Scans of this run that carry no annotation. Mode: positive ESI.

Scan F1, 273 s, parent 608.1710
strong (>30%): 608.1711 549.1549
medium (5-30%): 120.0802 110.0724 180.1010 482.2692 129.1014 284.1689 550.1651 217.1306

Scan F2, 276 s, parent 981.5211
strong (>30%): 171.1115 981.5223
medium (5-30%): 143.1149 284.1942 172.1159 169.0973 910.4857 129.1019 482.2687 738.8717

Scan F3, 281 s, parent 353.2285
strong (>30%): 353.2280
medium (5-30%): 107.0877 105.0712 91.0533 145.0991 151.1076 211.0647 259.1165 351.2320
weak (<5%): 247.0888

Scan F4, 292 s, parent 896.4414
strong (>30%): 136.0743 217.1162 864.3980 681.8273 763.3526 625.2870 682.3297 625.7866 547.2752 773.8869

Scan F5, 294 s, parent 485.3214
strong (>30%): 173.1303 159.1141 161.1306 201.1611 175.1455 187.1449 233.1514 145.0998
medium (5-30%): 121.0996 393.3121

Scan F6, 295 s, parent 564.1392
strong (>30%): 564.1399 505.1270
medium (5-30%): 506.1305 562.1436
weak (<5%): 446.1130 503.1321 507.1290 447.1201

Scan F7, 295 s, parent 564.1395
strong (>30%): 564.1406 505.1268
medium (5-30%): 506.1299 562.1435 446.1168 503.1326
weak (<5%): 507.1334 504.1348 447.1170

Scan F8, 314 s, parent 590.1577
strong (>30%): 590.1570 531.1443
medium (5-30%): 532.1479 588.1629
weak (<5%): 472.1336 529.1498 533.1511 473.1342 530.1586 517.1297

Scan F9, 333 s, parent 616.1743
strong (>30%): 616.1740 557.1616
medium (5-30%): 558.1641 614.1769
weak (<5%): 555.1658 498.1518 559.1707 556.1659 499.1494 543.1465

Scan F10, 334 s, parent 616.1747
strong (>30%): 616.1734 557.1605
medium (5-30%): 558.1644 614.1778
weak (<5%): 559.1683 498.1485 555.1644 543.1500

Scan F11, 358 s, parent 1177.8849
strong (>30%): 357.2782
medium (5-30%): 358.2815 375.2887 785.5903 339.2677 786.5938
weak (<5%): 376.2924 359.2849 767.5789

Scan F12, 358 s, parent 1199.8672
strong (>30%): 415.2814
medium (5-30%): 413.2649 433.2919 416.2848 807.5731 808.5764 414.2698 434.2946
weak (<5%): 417.2876 809.5825

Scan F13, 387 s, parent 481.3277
strong (>30%): 478.3315 481.3248 479.3372
medium (5-30%): 149.0935 298.1357 479.3880 116.0592 183.1183 188.0745 281.0937

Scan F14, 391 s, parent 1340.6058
strong (>30%): 466.2293 388.1873 600.2701 275.1006 409.2067 254.1496 213.0863 279.1710 853.4066 1340.5935

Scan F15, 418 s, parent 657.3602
strong (>30%): 207.0047 173.0204 317.0605 243.0269 98.9839 155.0099
medium (5-30%): 281.0434 225.0139 171.0028 109.0262

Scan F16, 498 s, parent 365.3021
strong (>30%): 365.3035
medium (5-30%): 185.0108 239.0253 215.0201 189.0009 151.0073 139.0040 142.9969 207.0345 132.9982

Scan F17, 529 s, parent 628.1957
strong (>30%): 355.0684 223.0622 285.0098 356.0692 299.0624 225.0411
medium (5-30%): 359.0279 357.0697 429.0882 300.0625

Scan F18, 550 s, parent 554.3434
strong (>30%): 310.2563 554.3426 172.0793 355.2780 409.3225 317.1003
medium (5-30%): 156.0833 510.3522 311.2583 356.2812

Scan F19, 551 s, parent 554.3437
strong (>30%): 310.2549 172.0790 554.3456 355.2775 409.3233
medium (5-30%): 317.0975 156.0843 311.2604 356.2791 510.3539

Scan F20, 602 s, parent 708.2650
strong (>30%): 667.2374 669.2300 668.2433
medium (5-30%): 670.2331 685.2494 651.2014 433.1164 667.7365 668.7397 653.1969

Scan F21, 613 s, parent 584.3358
strong (>30%): 584.3364 310.2549 409.3261 172.0777 154.0681
medium (5-30%): 347.0855 508.3305 271.0951 311.2613 411.3196

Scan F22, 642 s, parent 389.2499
strong (>30%): 389.2483
medium (5-30%): 387.2467 387.2181 151.9838 186.8842 224.1335 162.0154 387.0794 184.8886 228.1135

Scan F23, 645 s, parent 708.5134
strong (>30%): 551.3254 607.3902 495.2632 663.4486 552.3296
medium (5-30%): 496.2646 664.4639 706.4756 608.3892 706.1495

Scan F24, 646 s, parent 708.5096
strong (>30%): 607.3876 551.3320 495.2657 663.4532 608.3944 664.4575 496.2682
medium (5-30%): 552.3326 439.2007 706.4689

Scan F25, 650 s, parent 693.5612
strong (>30%): 693.5644
medium (5-30%): 115.0347
weak (<5%): 562.3510 248.0128 353.2670 303.9382 268.8154 528.0015 354.2740 663.2894

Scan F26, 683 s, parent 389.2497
strong (>30%): 389.2498
medium (5-30%): 387.2777 387.2331 255.1345 254.1719 313.1680 156.9971 103.0436 220.0362

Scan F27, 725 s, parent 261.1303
strong (>30%): 261.1313
medium (5-30%): 145.0877 173.1083 119.0703 242.1861 103.9585
weak (<5%): 189.0925 119.0843 215.1251 105.0432

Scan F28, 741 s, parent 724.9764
strong (>30%): 701.9614 703.9601
medium (5-30%): 683.9500 681.9535 711.9548 702.9648 685.9545 582.0213 602.0220 704.9530

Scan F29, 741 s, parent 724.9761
strong (>30%): 701.9598 703.9617
medium (5-30%): 683.9513 702.9592 582.0106 711.9601 681.9485 602.0255 685.9492 713.9567

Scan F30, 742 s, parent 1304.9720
strong (>30%): 701.9617 703.9598
medium (5-30%): 1304.9736 683.9478 711.9551 702.9645 685.9529
weak (<5%): 684.9564 713.9504 681.9541

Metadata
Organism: Mus musculus
Acquired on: impact
Study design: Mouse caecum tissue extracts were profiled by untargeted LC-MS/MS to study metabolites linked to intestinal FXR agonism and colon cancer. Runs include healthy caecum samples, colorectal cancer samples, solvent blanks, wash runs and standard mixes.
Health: healthy
Extract: methanol-water (1:1)
Material: caecum tissue
Method: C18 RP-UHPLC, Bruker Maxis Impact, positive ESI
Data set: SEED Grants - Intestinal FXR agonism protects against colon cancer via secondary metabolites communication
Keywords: SEED Grants, Mouse, GNPS, Metabolomics
Repository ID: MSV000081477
